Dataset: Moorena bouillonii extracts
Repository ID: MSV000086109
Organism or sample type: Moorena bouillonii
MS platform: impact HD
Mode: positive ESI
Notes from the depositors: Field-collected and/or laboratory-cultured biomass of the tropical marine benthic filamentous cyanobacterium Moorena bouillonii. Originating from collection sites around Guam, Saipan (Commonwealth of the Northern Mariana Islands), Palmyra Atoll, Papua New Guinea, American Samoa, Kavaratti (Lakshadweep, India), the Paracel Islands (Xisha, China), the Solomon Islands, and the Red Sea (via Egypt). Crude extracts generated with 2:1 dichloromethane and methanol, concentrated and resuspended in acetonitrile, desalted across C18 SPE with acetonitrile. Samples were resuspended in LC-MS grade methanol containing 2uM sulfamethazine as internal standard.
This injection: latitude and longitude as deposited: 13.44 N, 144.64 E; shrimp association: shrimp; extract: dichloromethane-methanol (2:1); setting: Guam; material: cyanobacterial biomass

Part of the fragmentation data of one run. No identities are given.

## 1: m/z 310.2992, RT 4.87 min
pic 228.2155 / 999
pic 229.2192 / 123
pic 310.2993 / 157

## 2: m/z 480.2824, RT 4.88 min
pic 117.0426 / 44
pic 362.2972 / 999
pic 363.3009 / 281
pic 398.2750 / 135
pic 444.3018 / 98

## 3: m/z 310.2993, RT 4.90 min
pic 228.2157 / 999
pic 229.2189 / 138
pic 310.2995 / 137

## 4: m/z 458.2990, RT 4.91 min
pic 93.0407 / 45
pic 102.0603 / 47
pic 144.0758 / 74
pic 156.0789 / 56
pic 162.0890 / 112
pic 182.0976 / 45
pic 261.2061 / 41
pic 308.2854 / 50
pic 362.2953 / 999
pic 363.3000 / 223
pic 390.2933 / 377
pic 391.2943 / 133
pic 398.2759 / 299
pic 399.2782 / 91
pic 400.2696 / 110
pic 426.2677 / 78
pic 427.2734 / 60
pic 428.2716 / 59

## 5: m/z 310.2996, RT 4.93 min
pic 228.2157 / 999
pic 229.2193 / 133
pic 310.2991 / 154

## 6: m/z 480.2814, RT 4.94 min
pic 117.0428 / 61
pic 362.2966 / 999
pic 363.2999 / 320
pic 364.3118 / 829
pic 365.3177 / 139
pic 398.2776 / 96
pic 400.2880 / 155
pic 444.3025 / 103
pic 446.3188 / 156

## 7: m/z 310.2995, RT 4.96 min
pic 228.2157 / 999
pic 229.2199 / 120
pic 310.2994 / 142

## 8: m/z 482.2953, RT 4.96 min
pic 362.2969 / 555
pic 363.3006 / 139
pic 364.3130 / 999
pic 365.3160 / 237
pic 398.2772 / 43
pic 400.2915 / 144
pic 402.2899 / 56
pic 444.3021 / 47
pic 446.3171 / 179
pic 447.3228 / 44

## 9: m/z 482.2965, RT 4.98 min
pic 362.2969 / 130
pic 364.3129 / 999
pic 365.3165 / 239
pic 400.2914 / 182
pic 401.2936 / 55
pic 402.2877 / 53
pic 446.3192 / 133

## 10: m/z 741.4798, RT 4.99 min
pic 117.0418 / 13
pic 185.0184 / 11
pic 247.0960 / 12
pic 257.1635 / 11
pic 269.1526 / 12
pic 271.1779 / 17
pic 283.0974 / 10
pic 311.2461 / 19
pic 487.2466 / 141
pic 488.2522 / 37
pic 495.2911 / 94
pic 496.2863 / 22
pic 739.4133 / 16
pic 741.4777 / 999

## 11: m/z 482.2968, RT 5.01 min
pic 364.3125 / 999
pic 365.3157 / 265
pic 400.2907 / 364
pic 401.2943 / 106
pic 402.2884 / 122
pic 446.3186 / 150
pic 447.3219 / 41

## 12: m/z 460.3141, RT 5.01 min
pic 102.0622 / 66
pic 162.0899 / 153
pic 364.3122 / 999
pic 365.3154 / 270
pic 392.3084 / 374
pic 393.3109 / 123
pic 400.2903 / 602
pic 401.2940 / 170
pic 402.2898 / 176
pic 428.2868 / 235
pic 429.2907 / 86
pic 430.2840 / 78
pic 460.3152 / 45

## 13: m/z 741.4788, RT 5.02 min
pic 117.0441 / 19
pic 247.0979 / 18
pic 257.1618 / 25
pic 269.1553 / 21
pic 271.1779 / 18
pic 364.3104 / 16
pic 381.2890 / 17
pic 400.2925 / 22
pic 446.3206 / 30
pic 447.3256 / 18
pic 482.2942 / 28
pic 487.2509 / 112
pic 488.2509 / 31
pic 495.2878 / 86
pic 496.2927 / 38
pic 565.4379 / 16
pic 739.3018 / 21
pic 739.4052 / 21
pic 741.4771 / 999

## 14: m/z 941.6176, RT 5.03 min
pic 364.3116 / 182
pic 365.3177 / 43
pic 400.2908 / 147
pic 401.2950 / 48
pic 446.3188 / 999
pic 447.3214 / 237
pic 482.2963 / 538
pic 483.3008 / 174
pic 484.2946 / 177
pic 485.2972 / 43

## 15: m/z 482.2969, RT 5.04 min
pic 364.3125 / 999
pic 365.3159 / 259
pic 400.2907 / 291
pic 401.2943 / 74
pic 402.2889 / 101
pic 446.3184 / 144
pic 447.3218 / 44

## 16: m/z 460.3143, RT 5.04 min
pic 102.0622 / 50
pic 162.0901 / 114
pic 364.3126 / 999
pic 365.3160 / 285
pic 392.3083 / 411
pic 393.3120 / 107
pic 400.2906 / 395
pic 401.2937 / 112
pic 402.2883 / 124
pic 428.2863 / 151
pic 429.2901 / 47
pic 430.2841 / 57

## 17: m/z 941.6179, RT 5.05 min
pic 364.3127 / 226
pic 365.3166 / 50
pic 400.2909 / 79
pic 446.3191 / 999
pic 447.3224 / 272
pic 482.2968 / 414
pic 483.3001 / 109
pic 484.2947 / 122

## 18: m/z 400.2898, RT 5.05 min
pic 364.3121 / 999
pic 365.3160 / 228
pic 400.2898 / 310

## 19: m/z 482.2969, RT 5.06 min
pic 364.3125 / 999
pic 365.3159 / 265
pic 400.2909 / 202
pic 401.2939 / 56
pic 402.2886 / 68
pic 446.3188 / 143

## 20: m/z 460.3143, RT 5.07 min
pic 102.0623 / 45
pic 162.0903 / 111
pic 364.3127 / 999
pic 365.3162 / 265
pic 392.3088 / 387
pic 393.3120 / 115
pic 400.2909 / 293
pic 401.2940 / 85
pic 402.2887 / 102
pic 428.2864 / 110

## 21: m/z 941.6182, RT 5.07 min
pic 364.3127 / 216
pic 365.3160 / 46
pic 400.2911 / 69
pic 446.3191 / 999
pic 447.3225 / 259
pic 482.2966 / 384
pic 483.3000 / 104
pic 484.2948 / 116

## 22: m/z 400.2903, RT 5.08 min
pic 364.3125 / 999
pic 365.3156 / 221
pic 400.2900 / 228

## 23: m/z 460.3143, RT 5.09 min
pic 102.0621 / 41
pic 162.0902 / 86
pic 364.3127 / 999
pic 365.3158 / 266
pic 392.3089 / 383
pic 393.3123 / 110
pic 400.2908 / 167
pic 401.2941 / 49
pic 402.2888 / 60
pic 428.2864 / 65

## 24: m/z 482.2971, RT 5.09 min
pic 364.3127 / 999
pic 365.3159 / 263
pic 400.2909 / 69
pic 446.3187 / 140

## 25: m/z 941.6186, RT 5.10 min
pic 364.3127 / 219
pic 365.3162 / 50
pic 446.3192 / 999
pic 447.3228 / 255
pic 482.2969 / 281
pic 483.3003 / 78
pic 484.2953 / 86

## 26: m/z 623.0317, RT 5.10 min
pic 289.9309 / 55
pic 290.9151 / 38
pic 331.9422 / 82
pic 333.9403 / 39
pic 351.9509 / 78
pic 373.9572 / 39
pic 393.9636 / 171
pic 395.9591 / 37
pic 413.9702 / 121
pic 415.9661 / 123
pic 455.9829 / 159
pic 457.9779 / 46
pic 475.9901 / 180
pic 477.9854 / 320
pic 540.0039 / 894
pic 541.0067 / 96
pic 558.0146 / 287
pic 623.0313 / 999

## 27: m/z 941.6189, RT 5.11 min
pic 364.3130 / 252
pic 365.3162 / 59
pic 446.3193 / 999
pic 447.3228 / 256
pic 482.2970 / 242
pic 483.3001 / 66
pic 484.2946 / 72

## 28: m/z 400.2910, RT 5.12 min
pic 364.3129 / 999
pic 365.3162 / 211
pic 400.2914 / 114

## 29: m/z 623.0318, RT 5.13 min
pic 289.9292 / 48
pic 331.9432 / 100
pic 351.9523 / 67
pic 353.9469 / 38
pic 393.9635 / 177
pic 413.9702 / 101
pic 415.9654 / 129
pic 455.9823 / 159
pic 457.9784 / 48
pic 475.9890 / 173
pic 477.9848 / 302
pic 478.9843 / 38
pic 540.0038 / 871
pic 541.0066 / 81
pic 558.0143 / 271
pic 623.0319 / 999

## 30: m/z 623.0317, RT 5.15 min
pic 269.9231 / 39
pic 289.9316 / 51
pic 290.9156 / 37
pic 331.9421 / 84
pic 333.9398 / 35
pic 351.9507 / 60
pic 353.9472 / 39
pic 393.9630 / 181
pic 413.9698 / 115
pic 415.9655 / 97
pic 455.9818 / 154
pic 457.9776 / 62
pic 475.9890 / 191
pic 477.9855 / 303
pic 478.9846 / 37
pic 540.0032 / 823
pic 541.0067 / 98
pic 558.0153 / 278
pic 559.0189 / 36
pic 623.0319 / 999

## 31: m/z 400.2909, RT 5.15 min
pic 364.3122 / 999
pic 365.3160 / 229
pic 400.2900 / 132

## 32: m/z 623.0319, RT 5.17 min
pic 269.9235 / 36
pic 287.9353 / 37
pic 289.9315 / 66
pic 331.9434 / 114
pic 351.9512 / 85
pic 353.9458 / 43
pic 393.9632 / 189
pic 395.9600 / 41
pic 413.9703 / 122
pic 415.9662 / 115
pic 455.9829 / 173
pic 457.9781 / 59
pic 475.9894 / 200
pic 477.9853 / 321
pic 478.9851 / 39
pic 540.0037 / 843
pic 541.0066 / 103
pic 558.0145 / 286
pic 623.0319 / 999

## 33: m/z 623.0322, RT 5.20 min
pic 125.9655 / 37
pic 269.9236 / 41
pic 289.9300 / 61
pic 290.9164 / 39
pic 329.9481 / 40
pic 331.9442 / 113
pic 333.9397 / 45
pic 351.9518 / 73
pic 353.9454 / 39
pic 393.9633 / 212
pic 395.9589 / 40
pic 413.9710 / 147
pic 415.9656 / 121
pic 455.9830 / 171
pic 457.9816 / 40
pic 475.9894 / 191
pic 477.9855 / 346
pic 478.9845 / 40
pic 540.0038 / 878
pic 541.0055 / 96
pic 558.0153 / 271
pic 623.0317 / 999

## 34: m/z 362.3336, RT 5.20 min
pic 81.0380 / 235
pic 83.0537 / 368
pic 91.0227 / 126
pic 95.0552 / 527
pic 97.0725 / 150
pic 100.0459 / 132
pic 100.0838 / 174
pic 107.0571 / 121
pic 109.0738 / 364
pic 114.0650 / 107
pic 119.0588 / 148
pic 121.0736 / 182
pic 123.0524 / 154
pic 123.0896 / 251
pic 126.0675 / 132
pic 133.0756 / 235
pic 137.0720 / 167
pic 140.0826 / 123
pic 142.0990 / 121
pic 147.0928 / 208
pic 151.1248 / 121
pic 161.1112 / 134
pic 163.1272 / 132
pic 182.1332 / 146
pic 245.2119 / 154
pic 263.2223 / 135
pic 280.2498 / 304
pic 362.3329 / 999

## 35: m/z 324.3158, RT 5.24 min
pic 242.2318 / 999
pic 243.2363 / 134
pic 324.3155 / 226

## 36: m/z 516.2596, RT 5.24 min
pic 362.2962 / 145
pic 398.2749 / 999
pic 399.2810 / 269
pic 400.2740 / 232
pic 401.2779 / 49
pic 434.2539 / 218
pic 435.2557 / 54
pic 436.2502 / 147
pic 480.2809 / 173
pic 481.2833 / 41
pic 482.2795 / 46

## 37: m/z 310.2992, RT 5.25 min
pic 69.0354 / 25
pic 72.0110 / 475
pic 83.0532 / 38
pic 100.0462 / 52
pic 114.0635 / 178
pic 128.0810 / 159
pic 142.0980 / 154
pic 156.1148 / 123
pic 170.1324 / 60
pic 184.1481 / 47
pic 198.1658 / 34
pic 212.1816 / 22
pic 226.1999 / 29
pic 254.2330 / 29
pic 268.2864 / 25
pic 310.2992 / 999

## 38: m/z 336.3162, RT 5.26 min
pic 69.0358 / 135
pic 81.0387 / 73
pic 83.0520 / 94
pic 93.0377 / 95
pic 95.0560 / 66
pic 97.0346 / 64
pic 97.0717 / 179
pic 100.0471 / 137
pic 100.0827 / 53
pic 107.0565 / 96
pic 109.0728 / 127
pic 111.0526 / 84
pic 111.0880 / 88
pic 121.0736 / 87
pic 128.0812 / 111
pic 135.0915 / 168
pic 139.0889 / 94
pic 149.1080 / 116
pic 167.1216 / 67
pic 170.1330 / 57
pic 181.1355 / 46
pic 219.1951 / 75
pic 237.2102 / 82
pic 254.2325 / 169
pic 256.2458 / 142
pic 336.3157 / 999

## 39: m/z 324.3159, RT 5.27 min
pic 242.2321 / 999
pic 243.2358 / 146
pic 324.3148 / 167

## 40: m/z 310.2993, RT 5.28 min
pic 69.0357 / 22
pic 72.0110 / 461
pic 73.0130 / 23
pic 83.0538 / 19
pic 100.0478 / 49
pic 107.0577 / 19
pic 114.0635 / 165
pic 128.0811 / 165
pic 135.0928 / 19
pic 142.0980 / 152
pic 156.1154 / 120
pic 170.1327 / 69
pic 184.1493 / 44
pic 198.1664 / 29
pic 212.1824 / 30
pic 226.1987 / 20
pic 240.2146 / 27
pic 254.2342 / 25
pic 268.2501 / 22
pic 268.2847 / 24
pic 310.2992 / 999

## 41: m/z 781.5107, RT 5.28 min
pic 185.0212 / 67
pic 301.0779 / 85
pic 315.0908 / 76
pic 373.1046 / 61
pic 413.2089 / 187
pic 487.3739 / 69
pic 495.2893 / 252
pic 496.2956 / 83
pic 554.3055 / 62
pic 567.3123 / 451
pic 568.3149 / 124
pic 586.2938 / 48
pic 609.3638 / 80
pic 623.3784 / 126
pic 624.3826 / 48
pic 637.3955 / 91
pic 638.3930 / 56
pic 665.4256 / 113
pic 666.4338 / 102
pic 667.4373 / 47
pic 683.4304 / 52
pic 695.4361 / 82
pic 707.4377 / 541
pic 708.4413 / 268
pic 709.4432 / 66
pic 763.5020 / 138
pic 764.5038 / 81
pic 781.5098 / 999

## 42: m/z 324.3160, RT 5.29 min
pic 242.2325 / 999
pic 243.2364 / 136
pic 324.3156 / 155

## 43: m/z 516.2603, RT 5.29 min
pic 362.2966 / 135
pic 398.2751 / 999
pic 399.2787 / 227
pic 400.2727 / 276
pic 401.2783 / 48
pic 480.2805 / 145
pic 482.2779 / 51

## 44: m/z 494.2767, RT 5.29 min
pic 95.0554 / 73
pic 102.0626 / 57
pic 107.0558 / 47
pic 117.0430 / 140
pic 162.0894 / 96
pic 173.1114 / 203
pic 185.1112 / 52
pic 362.2965 / 120
pic 390.2910 / 59
pic 398.2739 / 999
pic 399.2782 / 209
pic 400.2734 / 235
pic 401.2768 / 50
pic 426.2718 / 430
pic 427.2751 / 83
pic 428.2689 / 103
pic 434.2518 / 40
pic 458.3031 / 68

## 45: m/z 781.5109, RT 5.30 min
pic 185.0226 / 58
pic 301.0775 / 59
pic 315.0935 / 82
pic 373.1013 / 63
pic 413.2086 / 197
pic 453.2053 / 56
pic 485.2330 / 65
pic 487.3724 / 90
pic 495.2896 / 269
pic 496.2937 / 99
pic 541.2966 / 48
pic 554.3055 / 56
pic 567.3109 / 474
pic 568.3168 / 133
pic 581.3304 / 54
pic 609.3632 / 102
pic 623.3755 / 91
pic 624.3757 / 65
pic 637.3903 / 107
pic 665.4248 / 130
pic 666.4279 / 71
pic 695.4354 / 69
pic 707.4348 / 812
pic 708.4395 / 313
pic 709.4406 / 92
pic 763.4987 / 151
pic 764.5056 / 95
pic 781.5101 / 999

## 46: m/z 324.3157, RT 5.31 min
pic 242.2324 / 999
pic 243.2361 / 155
pic 324.3156 / 123

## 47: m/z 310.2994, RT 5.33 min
pic 69.0354 / 21
pic 72.0109 / 430
pic 83.0531 / 21
pic 95.0547 / 18
pic 97.0725 / 21
pic 100.0463 / 55
pic 114.0636 / 194
pic 128.0809 / 170
pic 135.0906 / 18
pic 142.0985 / 139
pic 156.1155 / 103
pic 170.1319 / 69
pic 184.1491 / 52
pic 198.1670 / 46
pic 212.1845 / 21
pic 226.2000 / 20
pic 240.2170 / 27
pic 254.2310 / 27
pic 268.2492 / 27
pic 268.2898 / 20
pic 310.2989 / 999

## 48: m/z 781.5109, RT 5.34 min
pic 185.0216 / 42
pic 301.0771 / 68
pic 385.1751 / 45
pic 413.2085 / 77
pic 453.2053 / 43
pic 495.2894 / 206
pic 496.2927 / 49
pic 554.3075 / 72
pic 567.3125 / 186
pic 568.3177 / 54
pic 609.3612 / 55
pic 623.3776 / 44
pic 637.3923 / 70
pic 679.4039 / 59
pic 707.4356 / 993
pic 708.4395 / 416
pic 709.4414 / 111
pic 763.4984 / 154
pic 764.5016 / 73
pic 781.5107 / 999

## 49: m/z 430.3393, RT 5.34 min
pic 81.0371 / 45
pic 83.0527 / 44
pic 95.0552 / 56
pic 100.0820 / 133
pic 105.0410 / 51
pic 109.0741 / 69
pic 123.0872 / 44
pic 133.0748 / 43
pic 135.0907 / 49
pic 147.0929 / 45
pic 161.1116 / 44
pic 163.1257 / 45
pic 196.1523 / 52
pic 245.2101 / 52
pic 263.2204 / 60
pic 280.2502 / 124
pic 281.2540 / 40
pic 312.2804 / 115
pic 362.3331 / 999
pic 363.3353 / 261
pic 364.3387 / 40
pic 394.3606 / 265
pic 395.3634 / 92
pic 398.3098 / 187
pic 399.3129 / 64

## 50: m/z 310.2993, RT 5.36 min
pic 72.0107 / 477
pic 83.0537 / 22
pic 97.0719 / 28
pic 100.0465 / 63
pic 114.0639 / 183
pic 128.0807 / 175
pic 142.0981 / 135
pic 156.1160 / 114
pic 170.1324 / 79
pic 184.1493 / 63
pic 198.1657 / 49
pic 212.1818 / 44
pic 226.2002 / 31
pic 240.2178 / 23
pic 254.2331 / 27
pic 268.2513 / 21
pic 268.2845 / 21
pic 310.2986 / 999

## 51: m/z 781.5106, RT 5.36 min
pic 301.0767 / 143
pic 315.0954 / 56
pic 373.1025 / 73
pic 385.1743 / 81
pic 413.2075 / 86
pic 495.2893 / 255
pic 496.2927 / 76
pic 554.3049 / 94
pic 567.3128 / 285
pic 568.3167 / 84
pic 581.3297 / 56
pic 586.2963 / 52
pic 595.3433 / 53
pic 609.3609 / 87
pic 623.3777 / 70
pic 637.3922 / 78
pic 638.4004 / 60
pic 665.4237 / 58
pic 666.4285 / 62
pic 679.4036 / 196
pic 680.4050 / 97
pic 695.4378 / 53
pic 707.4353 / 710
pic 708.4396 / 305
pic 709.4437 / 70
pic 763.4999 / 162
pic 764.5027 / 70
pic 781.5099 / 999
